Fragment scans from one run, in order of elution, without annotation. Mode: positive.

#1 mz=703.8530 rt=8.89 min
ProductMz|relative abundance
87.0435|5
99.0811|12
115.0750|13
117.0906|29
118.0925|4
137.1061|4
157.1203|5
175.1306|19
184.0728|39
233.1755|6
337.1069|15
338.1174|5
365.0756|6
365.1353|100
366.1394|17
407.0608|4
700.4843|7
701.5011|5

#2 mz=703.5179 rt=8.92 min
ProductMz|relative abundance
79.0677|7
87.0449|9
99.0821|7
101.0953|8
108.0884|11
115.0748|18
117.0912|35
137.1073|5
157.1247|14
175.1316|43
176.1339|5
184.0724|28
233.1722|13
337.1074|15
365.1369|100
366.1447|10
699.9813|57
700.4182|5
700.4831|28
700.9875|15
701.4721|9

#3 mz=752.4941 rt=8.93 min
ProductMz|relative abundance
89.0596|4
117.0898|2
133.0858|3
144.0795|5
166.0893|5
177.1121|6
188.0999|2
210.1155|2
337.1034|4
338.1047|1
365.1379|2
750.5156|3
752.4944|100

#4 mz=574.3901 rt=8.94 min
ProductMz|relative abundance
99.0801|2
157.1216|1
261.1081|3
337.1038|8
365.1319|4
574.3884|100

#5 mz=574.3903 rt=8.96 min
ProductMz|relative abundance
99.0804|2
115.0741|1
157.1217|4
261.1071|2
337.1060|6
338.1077|1
353.2351|1
365.1331|3
366.1403|1
371.2408|1
553.3703|1
553.8775|1
574.3895|100

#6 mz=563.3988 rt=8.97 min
ProductMz|relative abundance
99.0808|36
115.0749|19
117.0905|16
157.1226|100
158.1249|17
215.1621|9
233.1756|7
255.1563|8
282.2793|10
295.1899|14
310.3127|9
313.2003|9
337.1053|14
353.2338|17
371.2474|28
372.2432|9
411.2720|8
429.2843|31
469.3225|7
487.3298|12
527.3600|8
545.3681|10

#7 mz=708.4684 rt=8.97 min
ProductMz|relative abundance
89.0612|3
99.0812|4
108.0861|6
115.0740|4
117.0908|11
133.0858|6
137.1063|4
144.0783|5
157.1198|4
175.1332|8
177.1118|3
184.0721|4
233.1733|4
313.1972|3
337.1054|4
365.1362|57
366.1404|12
367.1413|4
447.2946|3
505.3333|4
706.4801|3
708.4677|100

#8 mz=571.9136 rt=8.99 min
ProductMz|relative abundance
99.0809|20
115.0760|19
157.1219|100
233.0788|15
233.1733|14
261.1095|32
337.1017|51
365.1353|41
553.3628|23

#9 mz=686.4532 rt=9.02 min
ProductMz|relative abundance
89.0621|5
117.0917|11
133.0843|4
144.0760|4
175.1336|10
233.1742|4
255.1586|4
334.1909|3
337.1047|6
389.2501|7
447.2918|7
505.3279|3
621.4228|3
679.4626|3
683.7834|3
686.4537|100

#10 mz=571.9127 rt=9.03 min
ProductMz|relative abundance
157.1207|74
261.1088|34
337.1064|100
338.1048|22
365.1370|33
371.2325|26

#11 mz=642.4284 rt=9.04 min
ProductMz|relative abundance
89.0607|3
133.0858|5
144.0766|1
166.0910|2
177.1115|2
188.1043|1
221.1388|1
333.1940|1
337.1089|3
365.1344|1
377.2172|1
421.2356|1
639.4253|2
642.4266|100

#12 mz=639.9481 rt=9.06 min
ProductMz|relative abundance
89.0597|45
133.0857|84
144.0769|39
157.1152|42
166.0909|46
177.1115|64
188.1030|47
221.1360|31
325.1984|40
337.1050|100
377.2200|33
563.3522|29

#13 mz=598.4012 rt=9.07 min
ProductMz|relative abundance
89.0605|4
133.0855|6
144.0764|3
166.0903|1
175.1329|1
177.1106|2
178.1166|1
188.1057|1
221.1353|1
333.1891|1
337.1053|1
365.1346|1
377.2114|1
421.2375|1
598.4004|100

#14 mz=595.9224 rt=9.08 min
ProductMz|relative abundance
85.1007|25
89.0623|35
133.0870|100
144.0764|52
166.0906|45
177.1110|80
377.2147|28
419.2266|27
421.2356|25
569.3154|28

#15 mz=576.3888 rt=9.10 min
ProductMz|relative abundance
89.0604|3
133.0857|6
144.0775|2
166.0910|3
177.1108|2
261.1037|3
337.1051|7
338.1105|4
365.1360|3
377.2153|1
574.3870|8
576.3870|100

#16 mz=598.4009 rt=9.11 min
ProductMz|relative abundance
89.0596|2
99.0815|2
144.0779|2
333.1885|2
337.1041|3
598.4009|100

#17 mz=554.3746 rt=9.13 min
ProductMz|relative abundance
89.0593|2
133.0856|2
144.0783|3
177.1126|3
212.9373|2
221.1377|2
337.1061|3
551.6328|6
552.6254|2
554.3730|100

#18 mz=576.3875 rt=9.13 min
ProductMz|relative abundance
89.0607|3
133.0875|2
166.0916|2
261.1130|3
337.1053|15
338.1089|3
365.1420|8
366.1387|2
574.3829|7
574.8859|8
576.3866|100

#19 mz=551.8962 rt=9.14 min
ProductMz|relative abundance
89.0585|50
133.0869|69
144.0773|68
166.0932|66
177.1126|90
188.1065|47
337.1029|100
338.1046|63

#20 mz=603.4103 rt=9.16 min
ProductMz|relative abundance
99.0800|1
157.1215|2
158.1282|1
337.1075|1
365.1384|1
429.2776|1
582.3865|1
582.8893|1
583.3925|1
603.4102|100

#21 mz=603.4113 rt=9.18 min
ProductMz|relative abundance
99.0805|1
115.0755|1
157.1224|3
337.1063|1
365.1349|1
371.2403|1
582.8890|1
603.4106|100

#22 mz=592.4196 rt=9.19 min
ProductMz|relative abundance
81.0326|6
81.0715|6
99.0806|25
101.0965|8
115.0757|11
117.0915|12
157.1225|100
158.1281|8
159.1398|6
215.1640|14
233.1747|5
255.1577|5
273.2036|5
295.1885|15
337.1044|10
353.2291|14
365.1366|7
371.2402|14
411.2703|15
429.2814|20
487.3210|10
545.3705|7

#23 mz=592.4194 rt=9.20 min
ProductMz|relative abundance
81.0322|15
99.0811|35
115.0756|18
117.0905|13
157.1224|100
158.1266|10
175.1321|8
177.1169|5
215.1649|16
233.1762|11
255.1508|6
295.1895|13
313.1997|9
337.1086|11
353.2308|11
371.2429|24
411.2699|15
429.2836|32
469.3143|9
487.3246|15
543.3410|5
545.3649|6

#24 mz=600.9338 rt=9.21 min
ProductMz|relative abundance
99.0817|25
157.1230|100
215.1662|28
261.1071|27
337.1032|23
338.1126|20
365.1385|67
582.3957|41
598.9046|25

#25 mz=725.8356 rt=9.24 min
ProductMz|relative abundance
99.0811|4
117.0915|6
175.1323|4
233.1722|3
337.1042|6
351.2283|3
371.2392|3
380.2447|4
389.2527|5
409.2696|4
438.2890|7
438.7888|4
447.2947|6
467.3094|7
496.3252|5
496.8360|3
505.3339|6
525.3571|4
563.3725|3
621.4147|3
679.4613|6
725.8358|100

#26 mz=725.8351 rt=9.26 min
ProductMz|relative abundance
117.0909|6
157.1048|3
157.1217|3
175.1320|4
233.1726|3
337.1039|6
380.2455|4
389.2517|4
409.2700|6
409.7688|4
438.2857|5
447.2978|6
467.3109|4
467.8123|4
496.3347|4
496.8352|4
505.3323|3
525.3481|4
554.3765|3
563.3774|4
679.4626|6
725.8350|100

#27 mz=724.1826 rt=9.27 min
ProductMz|relative abundance
115.0768|36
117.0908|100
175.1335|47
186.1232|33
232.1135|29
337.1067|43
380.2460|57
389.2527|49
409.2678|74
438.2903|43
447.2940|50
467.3124|75
467.8119|30
496.3305|58
496.8310|31
505.3329|48
525.3544|32
554.3755|54
563.3743|34
583.3984|30
621.4196|38
679.4641|67

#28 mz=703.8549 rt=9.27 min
ProductMz|relative abundance
87.0447|34
99.0831|12
101.0972|4
108.0847|25
115.0746|20
117.0912|75
118.0946|7
137.1074|6
157.1232|28
166.1275|8
175.1320|59
176.1354|5
184.0739|24
233.1763|21
234.1775|6
337.1054|19
365.1353|100
366.1413|11
425.3224|5

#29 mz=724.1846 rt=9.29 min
ProductMz|relative abundance
117.0905|77
157.1241|22
175.1335|38
186.1225|37
233.1756|36
313.2004|26
337.1027|33
380.2477|38
389.2495|43
409.2686|46
438.2883|100
438.7851|27
447.2925|65
467.3089|41
467.8100|45
496.3311|67
505.3376|25
525.3549|32
563.3759|36
583.4009|24
621.4213|46
679.4622|43

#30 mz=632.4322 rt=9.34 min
ProductMz|relative abundance
99.0812|1
115.0744|1
157.1222|5
295.1862|1
337.1055|2
365.1449|1
371.2367|1
429.2910|1
629.7405|1
632.4319|100

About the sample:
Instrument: maXis
Run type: blank
Method: C18 RP-UPLC maXis Impact positive mode
Repository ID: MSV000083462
